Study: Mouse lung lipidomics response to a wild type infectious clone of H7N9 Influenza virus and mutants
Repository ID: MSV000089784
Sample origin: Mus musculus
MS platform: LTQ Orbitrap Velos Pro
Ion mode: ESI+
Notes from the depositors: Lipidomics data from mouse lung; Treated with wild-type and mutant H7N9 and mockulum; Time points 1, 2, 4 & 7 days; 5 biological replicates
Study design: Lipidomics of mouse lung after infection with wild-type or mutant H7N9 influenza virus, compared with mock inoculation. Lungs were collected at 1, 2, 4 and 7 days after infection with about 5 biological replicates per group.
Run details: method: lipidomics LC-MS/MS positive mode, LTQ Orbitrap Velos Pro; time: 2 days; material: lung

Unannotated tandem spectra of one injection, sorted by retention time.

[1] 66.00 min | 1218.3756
281.2472:14 318.2791:20 325.0638:45 341.1782:40 355.1813:29 371.0934:74 415.2244:54 429.1415:62 445.4736:100 521.1620:14 523.6016:14 832.8785:29 837.8011:23 922.6932:23 928.0470:16 1036.0192:17 1048.9685:18 1141.4823:39 1158.1418:36 1163.8488:17 1200.0309:31 1201.1143:54

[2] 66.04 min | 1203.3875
340.1476:15 362.2983:11 533.2078:3 582.4634:5 643.5107:15 808.8618:9 872.7880:7 916.9573:8 1063.0316:5 1072.1254:13 1124.7880:23 1127.2234:100 1161.6838:7

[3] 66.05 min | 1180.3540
90.8736:3 98.9708:3 149.0444:7 154.1646:3 163.0609:5 223.0634:11 224.0637:6 225.0583:10 229.0397:3 237.0791:100 238.0797:48 239.0756:61 240.0778:15 241.0723:7 310.0997:3 312.9553:3 451.7685:3 548.0898:3 664.5313:3 736.1077:3 1043.5822:3 1050.5894:3

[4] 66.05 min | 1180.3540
907.3945:2 908.3878:2 909.2698:2 1129.6371:3 1131.2789:100 1132.2307:1

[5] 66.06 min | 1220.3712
250.0146:19 281.0711:45 327.3998:38 340.9669:40 342.0777:17 342.8823:28 355.3597:96 372.1166:28 429.1921:45 431.1701:25 446.0250:36 505.2542:40 837.7557:96 1010.6548:49 1034.2150:18 1047.7821:45 1149.0458:10 1159.6506:34 1169.6641:29 1202.3047:100 1203.2599:42

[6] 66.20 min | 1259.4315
283.3367:38 341.3526:21 454.2640:25 587.6754:37 597.6013:18 740.2844:34 858.7819:21 895.8381:31 918.0449:22 923.9125:32 933.1287:19 1064.2144:47 1096.9025:33 1118.2687:43 1124.0662:46 1139.8246:27 1147.8118:30 1158.0475:31 1160.3192:25 1184.4108:39 1200.2839:100 1241.0151:35

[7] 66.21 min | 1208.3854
558.4673:35 584.3743:14 586.5659:22 610.4457:15 775.5883:14 821.9379:15 839.9272:14 879.8684:29 951.8472:50 1037.9336:28 1047.3708:17 1114.6099:23 1130.7349:18 1131.5513:43 1148.3130:27 1149.1306:23 1150.3256:35 1159.2937:21 1165.3539:20 1179.5681:24 1190.0525:59 1191.2219:100

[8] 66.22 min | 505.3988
221.0953:7 223.1154:6 281.0475:68 282.0760:36 283.0325:84 284.0486:6 301.1182:7 341.0945:7 343.1608:13 373.4315:7 415.3004:9 417.1208:32 431.3242:7 445.5324:16 447.0499:23 459.6907:11 460.3091:24 469.4955:14 487.4355:100 488.3242:15 489.2161:19 497.1378:12

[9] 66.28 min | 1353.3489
281.0039:19 281.9918:8 324.9755:17 325.9674:6 327.1054:14 341.0575:58 342.0534:14 354.9641:100 356.1407:46 371.1413:77 372.2852:13 429.0992:76 430.1875:41 445.0820:90 446.1083:15 503.1904:11 519.1294:19 520.1127:6 783.5051:9 1038.2816:8 1323.8025:12 1335.0531:18

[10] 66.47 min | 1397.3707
487.5256:13 723.8433:100 730.4773:55 1161.2720:28 1205.3748:42 1297.3982:13 1355.1830:40 1379.1810:37

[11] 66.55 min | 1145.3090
149.0453:1 163.0604:1 207.0320:1 207.0679:1 223.0635:7 224.0634:2 225.0429:1 237.0791:100 238.0796:21 239.0758:13 281.0512:2 285.0102:1 299.0611:2 311.0981:5 312.0995:2 341.0171:1 355.0698:2 359.0256:1

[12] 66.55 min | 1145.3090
237.0119:100 238.0437:24 239.0634:18 281.0137:14 311.0806:40 312.1789:19 341.0307:22 355.1654:24 371.1076:16 372.1330:17 385.1063:23 386.2485:12 429.1381:26 430.1744:20 431.1617:17 460.2743:13 461.2113:13 503.2095:13 607.1282:15 608.2915:20 609.2590:13 757.2551:13

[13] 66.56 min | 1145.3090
149.0449:3 163.0604:2 207.0331:1 207.0685:2 221.0847:1 223.0634:12 224.0629:3 225.0431:3 237.0791:100 238.0797:21 281.0512:2 285.0097:2 299.0600:2 311.0977:4 312.0982:1 341.0175:1 359.0268:2

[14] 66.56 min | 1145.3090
237.0556:100 238.0461:28 281.1224:14 311.1061:36 312.1501:9 341.1438:9 355.0400:31 356.1764:9 371.0659:21 385.1507:14 429.1451:20 430.0997:14 445.1207:12 446.2495:9 459.2455:10 460.2061:8 503.2315:11 519.2044:9 607.1771:11 608.2986:11 682.3126:12 830.2946:11

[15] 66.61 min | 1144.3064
237.0259:100 250.9311:4 266.9558:10 281.0114:14 311.0280:39 324.9324:4 340.9741:13 355.0159:38 371.0718:28 385.0711:19 429.0634:33 445.1194:20 459.1673:15 503.0890:15 519.1290:3 533.0770:13 607.1772:24 681.1653:14 755.3044:12 829.1813:11 1111.3794:5 1112.3844:5

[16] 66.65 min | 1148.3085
149.0443:3 163.0603:4 207.0703:1 223.0633:13 224.0645:4 225.0522:4 227.0392:1 237.0791:100 238.0799:39 239.0758:35 240.0770:5 298.1028:1 299.0615:2 311.0983:3 312.0995:1 313.0983:2 370.2088:1 416.1210:1 611.6696:1 747.0369:1 1012.4082:2 1080.3046:1

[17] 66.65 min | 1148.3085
237.0378:100 238.0425:44 239.0143:62 239.9818:14 281.0509:16 311.1654:34 312.2005:18 313.1494:19 343.0781:14 355.1274:12 356.0809:27 357.1606:26 371.1917:12 373.1522:13 430.1755:27 431.1592:23 433.1263:12 460.2153:12 505.1852:16 609.3043:14 833.3809:16 1116.4032:20

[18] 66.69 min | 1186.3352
311.3105:22 553.3118:19 559.3618:17 573.6296:21 575.3747:17 579.2792:19 587.3680:18 605.3393:17 665.5394:25 737.9781:20 780.5906:18 837.8593:74 838.8253:73 998.9584:33 1127.0208:52 1128.0056:54 1128.9568:34 1141.9973:22 1152.2448:37 1157.6772:18 1169.3143:100 1170.2428:79

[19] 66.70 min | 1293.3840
281.0720:24 324.9020:33 326.9711:61 328.9942:24 341.0382:33 355.0527:76 370.9975:100 429.0633:45 430.2255:31 431.0962:46 445.1992:29 446.1485:58 447.0772:42 742.6406:29 947.5488:26 1041.8225:23 1060.2216:27 1217.3275:64 1235.1083:22 1245.3079:26 1247.7548:22 1276.2660:51

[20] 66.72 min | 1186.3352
699.1310:16 778.8635:32 837.9751:81 851.9893:29 871.7263:17 906.9524:24 931.5443:27 943.0123:17 950.7794:16 954.6449:15 993.8096:19 1051.0223:19 1070.0381:17 1105.2271:17 1106.9926:24 1126.0839:78 1127.0138:29 1141.0200:14 1153.9763:15 1154.7563:18 1168.2042:78 1169.1090:100

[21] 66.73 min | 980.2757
149.0449:84 167.0553:15 221.0843:90 222.0845:23 225.0428:64 226.0434:14 239.0948:36 281.0512:73 282.0514:24 285.0097:34 299.0619:100 300.0618:31 341.0182:57 342.0183:27 344.9766:17 355.0699:79 356.0703:40 359.0286:83 360.0292:37 415.0372:32 416.0358:23 429.0888:16

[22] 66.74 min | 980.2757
149.0447:78 167.0554:17 207.0313:6 221.0841:88 225.0429:63 239.0950:46 281.0513:86 285.0093:39 295.1036:8 299.0618:100 308.0613:5 341.0179:59 344.9758:19 355.0696:98 359.0284:92 400.9886:8 415.0357:40 418.9994:8 429.0888:28 907.7092:6 915.5583:5

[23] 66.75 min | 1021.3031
429.1143:22 599.9857:48 617.6439:29 650.4410:26 655.6193:33 676.5073:23 738.4702:19 752.8055:21 759.5680:21 812.6921:23 838.8442:28 840.7679:36 868.9630:25 893.2227:20 899.6179:24 906.3728:30 927.6355:30 960.0079:22 964.0142:24 969.2883:29 1004.1198:100 1005.1155:62

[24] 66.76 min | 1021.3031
631.7976:9 637.3608:13 660.6379:10 725.9835:8 753.3997:10 772.7028:13 829.9518:11 835.1548:10 838.7194:18 839.7699:26 846.6858:8 864.9926:11 880.8092:13 902.0403:12 910.3297:9 926.1400:9 945.7894:23 962.4716:16 985.9791:16 1003.0352:100 1004.1079:29 1005.0045:11

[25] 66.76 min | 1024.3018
237.0748:12 266.9529:19 281.0050:65 324.9600:17 341.0617:70 341.9761:12 355.1071:100 371.1486:54 429.1072:65 445.1725:69 503.1595:14 518.2996:13 519.1572:28 521.1556:21 595.1511:20 820.5466:12 909.7480:14 950.9889:12 964.8486:15 1005.0579:15 1006.0992:62 1007.8536:18

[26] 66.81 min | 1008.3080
281.1281:43 318.3858:14 341.0703:31 355.1205:17 403.3028:27 415.2673:16 419.2881:26 429.1385:59 467.1471:14 503.0702:100 751.9182:18 824.9619:22 878.6776:22 922.6012:49 926.7465:33 933.9572:50 949.7449:23 953.7291:22 964.3718:16 965.1570:22 990.0447:81 991.0000:92

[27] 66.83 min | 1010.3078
280.9291:16 282.2584:4 329.2252:6 399.1659:27 426.2283:15 503.3893:35 505.1583:17 787.5420:41 839.9528:18 882.1599:34 896.0485:30 950.7560:18 979.1077:52 992.0502:100 993.2487:38

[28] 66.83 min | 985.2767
149.0448:100 151.0415:28 221.0841:68 222.0844:31 223.0807:34 225.0427:44 239.0949:29 281.0505:35 282.0517:30 283.0481:35 299.0617:53 300.0620:34 301.0595:50 343.0157:32 355.0691:33 357.0670:55 358.0673:32 359.0295:41 360.0294:38 361.0259:59 362.0256:30 417.0352:28

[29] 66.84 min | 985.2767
281.0481:55 282.0643:51 283.0422:65 284.0221:33 341.0475:20 343.0428:40 344.0347:20 355.0771:22 356.1007:28 357.0740:49 358.0850:32 429.1008:34 430.1199:62 431.1256:100 432.1084:89 433.1255:46 504.1357:40 505.1260:72 506.1201:75 507.1338:50 508.1150:27 968.3418:29

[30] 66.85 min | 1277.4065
669.5990:9 677.6829:2 739.5984:7 839.1123:7 839.9304:9 841.4648:3 844.3892:6 979.3474:20 1192.1102:8 1201.2819:100 1249.4763:8 1259.9592:7

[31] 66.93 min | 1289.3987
427.3302:14 701.2877:16 827.0885:93 861.5150:62 894.7054:55 1033.5394:44 1149.1072:97 1194.5710:31 1198.8848:64 1202.1300:69 1204.9637:38 1224.8136:66 1226.2393:63 1227.1294:100 1254.5874:21 1257.8772:46 1271.1124:89 1272.1700:85

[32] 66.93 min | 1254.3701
980.2505:1 981.3357:1 982.3871:1 983.3800:3 1203.7998:2 1205.2582:100 1206.1854:1

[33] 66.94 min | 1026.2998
237.1214:14 296.2353:12 355.1529:21 430.3625:14 437.5167:12 489.1701:13 643.9430:13 726.2108:14 755.0323:21 768.6836:14 818.7139:11 837.9497:27 852.5311:12 854.7836:18 938.1884:17 964.0060:28 966.0580:14 966.8206:23 977.2083:100 991.3503:22 1008.0182:40 1009.1040:44

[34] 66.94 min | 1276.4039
309.3303:8 429.0956:6 519.3079:9 528.6948:15 607.2952:8 755.2986:15 918.1039:3 975.3972:9 1016.8594:7 1020.0762:3 1075.9867:11 1105.9755:7 1185.3214:14 1199.4607:100 1202.1069:9 1205.9875:11 1207.4996:22 1215.5970:17 1218.0713:6 1227.6564:12 1229.9167:9 1258.7550:10

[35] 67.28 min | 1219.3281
267.0191:28 311.1251:71 313.2222:39 341.1027:61 355.1619:100 356.1228:53 357.1763:46 371.1044:85 429.2100:55 430.1094:29 431.1813:55 447.0269:42 459.1323:30 607.2819:50 683.2830:58 743.2965:43 831.0166:28 904.5959:36 905.3624:61 1187.2135:38 1188.4398:67 1202.2385:33

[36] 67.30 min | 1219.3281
281.0641:50 311.1041:100 340.9620:32 355.0453:88 356.0167:71 371.0927:44 372.2054:24 385.1262:33 429.0149:54 430.1739:55 445.1295:44 459.1660:49 503.1441:24 504.1172:23 519.1763:33 682.4132:24 755.3579:22 830.2229:42 903.5730:38 904.4177:40 1186.1479:32 1187.3521:38

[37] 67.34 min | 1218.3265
264.9183:11 266.9736:21 281.0533:48 311.0475:71 324.9829:19 341.0291:57 355.0378:100 371.0778:64 385.1457:41 429.0427:95 445.1024:66 459.1626:31 503.0764:53 533.2458:16 607.2920:39 681.2300:26 755.1578:28 829.1841:22 903.1132:38 1185.2894:25 1186.4456:23 1199.9487:24

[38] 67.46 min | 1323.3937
91.9699:5 172.8879:5 189.9523:6 234.9524:6 237.0787:100 238.0778:17 303.1764:5 311.1048:7 330.0781:5 401.7366:6 474.7712:6 644.7184:6 812.1987:7 908.2776:7 919.6498:6 988.3409:6 1244.0792:7 1272.3220:6 1298.0469:27

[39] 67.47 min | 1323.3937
115.0258:4 133.1467:4 163.0605:6 178.0153:5 223.0625:9 225.0439:6 237.0790:100 238.0784:18 240.1617:4 290.7297:4 291.9034:3 339.3533:4 381.3676:4 428.1408:5 817.9563:4 984.0880:4 1149.8508:4 1294.2606:4 1297.9694:18

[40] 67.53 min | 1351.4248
428.9626:6 497.3651:7 577.2527:13 651.6606:5 653.2601:6 752.5588:5 979.0934:13 1011.8787:10 1078.2595:5 1139.1311:4 1146.2095:5 1190.7943:10 1192.2617:10 1199.2261:7 1231.1187:4 1265.3135:11 1274.5868:15 1275.4591:100 1299.1125:7 1307.1873:11 1333.4958:4 1334.4094:7

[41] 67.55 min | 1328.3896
983.3486:1 1055.3872:3 1056.2833:1 1057.2860:4 1277.1978:2 1277.8085:1 1279.2878:100 1280.1538:2

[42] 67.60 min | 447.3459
85.1080:15 99.0721:15 141.0448:63 148.9224:5 289.0651:100 307.1126:28 431.0349:6

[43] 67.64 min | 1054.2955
149.0448:89 167.0549:18 221.0841:86 222.0842:24 225.0426:57 226.0426:13 239.0948:42 281.0511:64 282.0518:22 285.0095:37 299.0616:89 300.0631:29 341.0180:47 342.0200:15 344.9779:18 355.0695:100 356.0707:52 359.0285:57 360.0290:26 400.9852:13 415.0369:30 416.0374:20

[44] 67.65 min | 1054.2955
147.0656:5 149.0448:63 167.0555:12 207.0322:4 209.0111:4 221.0841:72 225.0428:45 239.0947:33 266.9994:7 281.0511:60 285.0095:36 295.1028:4 299.0617:70 326.9655:4 341.0177:37 344.9761:17 355.0697:100 359.0285:54 400.9853:13 415.0367:30 418.9946:7 429.0893:11

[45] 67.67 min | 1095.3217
491.1511:23 585.2952:12 729.5914:23 741.6875:44 777.6798:54 817.4324:23 855.9994:19 866.6130:12 884.1018:31 914.9293:7 940.2478:15 969.1115:18 979.9443:12 1006.4371:14 1032.3727:9 1035.6206:43 1036.7960:35 1059.8590:9 1061.9469:14 1066.4967:12 1078.0930:100 1079.1609:31

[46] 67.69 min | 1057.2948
149.0447:93 151.0416:19 221.0838:100 222.0837:25 223.0805:21 225.0427:58 239.0946:37 281.0507:59 282.0509:32 283.0484:17 285.0087:32 286.0094:20 299.0610:84 300.0622:38 301.0593:29 341.0187:32 355.0698:71 356.0707:59 357.0673:55 359.0290:51 361.0257:28 416.0359:17

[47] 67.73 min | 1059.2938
149.0450:100 151.0415:32 221.0844:77 222.0848:39 223.0808:42 225.0428:57 226.0429:28 239.0947:39 281.0517:48 282.0514:40 283.0488:40 299.0621:67 300.0623:43 301.0594:53 343.0155:30 355.0700:67 356.0706:57 357.0681:69 358.0680:40 359.0306:33 360.0298:29 361.0261:51

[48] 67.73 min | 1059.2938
267.0188:16 281.0509:46 282.0455:35 283.0358:41 284.0305:21 341.0315:17 343.0178:19 355.0739:69 356.0898:72 357.0767:100 358.0761:62 359.0692:26 429.1265:19 430.1193:31 431.1266:50 432.1058:36 433.1001:16 504.1776:21 505.1338:41 506.1331:37 507.1104:22 1042.2227:28

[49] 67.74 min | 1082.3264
355.0443:66 402.0599:34 429.0334:31 430.0173:100 431.0933:52 456.4333:41 503.2062:54 506.5083:20 527.4382:42 699.8380:29 719.5767:40 830.9062:41 837.7720:19 868.8676:34 910.9800:22 981.1030:26 992.0074:18 997.9711:29 1023.9419:23 1038.0038:41 1064.8076:23 1066.0748:44

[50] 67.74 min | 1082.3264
280.9604:50 285.0409:11 341.1485:28 355.1028:100 428.9907:42 492.4232:18 503.2123:35 783.9907:10 796.2036:18 854.0066:10 859.4656:16 965.0430:14 978.1285:14 1020.2192:22 1022.0540:29 1028.2388:15 1030.0844:13 1035.1995:12 1036.1741:24 1037.3302:41 1063.8981:69 1064.9230:37

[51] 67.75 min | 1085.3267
250.0770:26 283.0434:16 355.1933:31 356.2994:45 429.4538:57 430.3308:32 474.1535:26 579.3942:49 639.8677:19 753.6775:18 896.9238:30 903.5270:29 928.8969:16 983.9016:16 1011.0521:26 1024.2142:20 1024.8346:68 1040.3276:18 1049.3577:21 1055.3745:20 1067.1023:60 1068.1832:100

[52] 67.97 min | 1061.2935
149.0449:100 150.0429:26 151.0419:60 221.0847:56 222.0851:45 223.0809:65 225.0432:59 226.0439:32 227.0388:43 281.0515:34 282.0513:26 283.0479:48 285.0092:38 286.0111:26 287.0052:56 299.0599:53 300.0620:32 301.0600:52 302.0612:26 357.0663:29 361.0245:48 362.0292:29

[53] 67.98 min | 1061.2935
281.1110:32 282.0873:30 283.0155:65 284.0107:26 284.9951:21 343.0107:22 355.0784:53 356.0571:62 357.0747:100 358.1111:100 359.0694:67 360.0516:31 430.2104:22 431.1086:51 432.1258:33 433.0804:42 434.1819:29 505.1346:40 506.1392:36 507.1978:39 508.1208:26 1044.1448:50

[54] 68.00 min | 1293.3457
115.1443:5 127.0002:4 155.1262:5 165.9477:4 171.8825:6 176.8948:5 190.0318:4 194.1333:5 237.0792:100 238.0793:28 239.0757:15 280.7469:6 360.0226:4 363.7551:6 370.6912:5 377.0702:5 497.5245:4 614.8724:5 651.5462:4 773.2960:5 1181.8274:5 1244.0165:9

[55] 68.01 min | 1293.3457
281.0975:43 282.0429:44 311.1378:92 312.1570:53 341.1557:58 355.1506:89 356.0320:100 357.1887:49 371.1001:43 385.2059:45 429.1640:97 430.1609:46 459.2511:58 461.2625:44 607.6631:60 682.2440:46 756.5958:44 979.6193:81 980.4329:59 1207.4861:59 1262.4056:78 1263.3662:89

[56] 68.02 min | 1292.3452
280.9451:32 311.0561:96 311.9491:16 340.9685:44 355.0367:100 371.1345:51 385.0722:29 428.9089:69 445.1519:26 459.1072:36 503.1243:59 533.0765:30 607.1522:59 681.1086:58 755.2272:36 829.3824:19 903.2709:26 977.2609:57 1232.2389:16 1243.4840:20 1260.4451:16 1274.0344:32

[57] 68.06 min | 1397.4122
683.3455:16 741.3199:6 757.2993:6 978.4332:6 979.2169:3 1053.3690:3 1127.4385:21 1338.4125:11 1348.0063:6 1349.3209:100 1380.5785:5

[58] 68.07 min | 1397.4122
536.5749:4 705.3622:5 903.5471:5 1126.5299:14 1133.1119:4 1144.8668:6 1337.6206:9 1347.1177:9 1348.4393:100 1379.3207:13

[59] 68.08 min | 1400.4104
355.9574:4 1055.2517:10 1189.3994:26 1208.1583:20 1339.8458:11 1348.2695:11 1350.8358:55 1351.4366:100

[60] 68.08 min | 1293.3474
281.0968:37 311.0935:100 340.8912:39 355.1566:50 356.9371:15 385.2198:24 429.0313:22 430.1087:16 431.0634:15 445.0193:31 459.1150:18 460.2322:17 535.2069:15 607.1740:41 609.2601:21 681.0724:20 683.1628:23 757.1626:18 831.2999:30 905.3209:45 1261.2078:26 1262.3702:28

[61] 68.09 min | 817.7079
184.0153:100 184.9974:15 186.0271:5 495.4696:3 496.5026:5 544.4518:1 549.5326:3 550.5480:5 572.5995:1 798.8160:7 799.7889:16 800.7343:6

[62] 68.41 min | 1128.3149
149.0450:84 167.0555:16 221.0842:93 222.0845:17 225.0426:66 239.0948:43 281.0511:59 282.0519:14 285.0099:41 286.0096:14 299.0621:72 300.0625:23 341.0182:47 342.0193:15 344.9763:14 355.0698:100 356.0709:42 359.0285:70 360.0287:34 400.9829:13 415.0353:20 429.0883:18

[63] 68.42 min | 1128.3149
147.0657:6 149.0448:65 167.0555:13 207.0324:6 221.0841:88 225.0428:56 239.0946:37 266.9986:7 281.0511:54 285.0097:40 295.1033:6 299.0616:66 324.9854:4 326.9661:4 341.0179:47 344.9761:13 355.0697:100 359.0286:72 400.9840:15 415.0367:23 418.9936:7 429.0886:18
